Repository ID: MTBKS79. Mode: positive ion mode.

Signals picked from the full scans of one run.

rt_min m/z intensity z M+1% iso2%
52.57 1126.690 5.5e4 1 28 -
52.57 561.843 3.8e4 - - -
52.57 639.282 3.0e4 - - -
52.57 606.284 2.3e4 2 38 -
52.57 608.329 2.0e4 - - -
52.57 378.018 2.0e4 - - -
52.57 816.617 1.3e4 - - -
52.60 1215.560 4.2e4 - - -
52.60 1124.757 3.3e4 - - -
52.60 841.466 2.2e4 - - -
52.60 202.426 1.6e4 3 58 -
52.60 607.218 1.3e4 - - -
52.60 1213.674 1.2e4 1 86 -
52.60 202.429 9.2e3 - - -
52.62 1105.669 4.3e4 - - -
52.62 304.153 2.4e4 - - -
52.62 380.027 2.1e4 - - -
52.62 1107.676 1.4e4 - - -
52.62 303.630 1.4e4 - - -
52.62 202.427 1.1e4 - - -
52.65 303.652 5.8e4 2 52 -
52.65 655.277 5.5e4 - - -
52.65 188.020 3.3e4 - - -
52.65 202.433 3.3e4 3 46 -
52.65 607.232 2.4e4 - - -
52.65 608.340 1.0e4 - - -
52.65 304.646 9.3e3 - - -
52.68 189.017 1.9e4 - - -
52.68 1124.536 1.9e4 1 44 -
52.68 609.320 1.5e4 - - -
52.68 724.310 8.5e3 - - -
52.71 1123.753 4.4e4 - - -
52.71 309.998 2.5e4 - - -
52.71 470.357 1.2e4 - - -
52.71 1123.830 1.1e4 - - -
52.73 308.001 4.1e4 - - -
52.76 816.640 1.6e4 - - -
52.76 223.479 1.4e4 - - -
52.76 1213.630 8.7e3 - - -
52.79 817.661 3.0e4 - - -
52.79 1123.794 1.7e4 - - -
52.79 1139.731 1.0e4 - - -
52.81 1139.696 1.4e4 - - -
52.81 997.766 1.4e4 - - -
52.81 703.214 1.3e4 - - -
52.84 188.019 3.3e4 - - -
52.84 189.018 2.4e4 - - -
52.84 607.325 2.0e4 - - -
52.84 726.333 1.8e4 - - -
52.87 816.657 5.9e4 - - -
52.89 1141.660 5.3e4 - - -
52.92 702.214 3.5e4 - - -
52.92 309.997 2.8e4 - - -
52.92 796.594 1.9e4 1 54 -
52.92 562.328 1.7e4 - - -
52.92 704.210 1.1e4 - - -
52.92 816.613 9.8e3 - - -
52.95 308.000 3.5e4 - - -
52.95 1125.614 2.4e4 - - -
52.95 562.344 2.3e4 - - -
52.95 378.018 1.6e4 - - -
52.95 1065.639 1.3e4 - - -
52.95 924.273 1.2e4 - - -
52.95 666.603 1.1e4 - - -
52.95 1107.670 8.4e3 - - -
52.97 1101.631 9.8e3 - - -
53.00 810.400 3.2e4 - - -
53.03 1142.661 2.1e4 - - -
53.03 235.165 1.9e4 - - -
53.08 376.022 2.1e4 - - -
53.08 818.914 1.2e4 - - -
53.11 1125.761 1.3e4 - - -
53.11 1014.791 1.3e4 - - -
53.11 1320.773 1.2e4 - - -
53.11 886.557 9.5e3 - - -
53.13 555.175 1.2e4 - - -
53.16 495.114 4.8e4 - - -
53.16 223.480 9.9e3 - - -
53.19 561.818 2.4e4 - - -
53.19 728.366 1.8e4 - - -
53.19 726.391 1.5e4 - - -
53.19 998.769 1.1e4 - - -
53.21 607.302 4.5e4 - - -
53.21 309.997 2.6e4 - - -
53.21 497.111 2.1e4 - - -
53.21 811.920 1.8e4 - - -
53.21 189.019 1.1e4 - - -
53.21 304.634 1.0e4 - - -
53.21 1383.398 1.0e4 - - -
53.24 430.371 1.5e4 - - -
53.24 363.171 1.2e4 - - -
53.24 1140.619 1.2e4 - - -
53.24 1088.520 1.2e4 1 58 -
53.24 304.637 9.3e3 - - -
53.26 235.165 2.1e4 - - -
53.26 562.846 1.0e4 - - -
53.26 311.995 9.8e3 - - -
53.26 352.259 9.7e3 - - -
53.29 1140.579 1.4e4 1 58 -
53.29 363.181 9.2e3 - - -
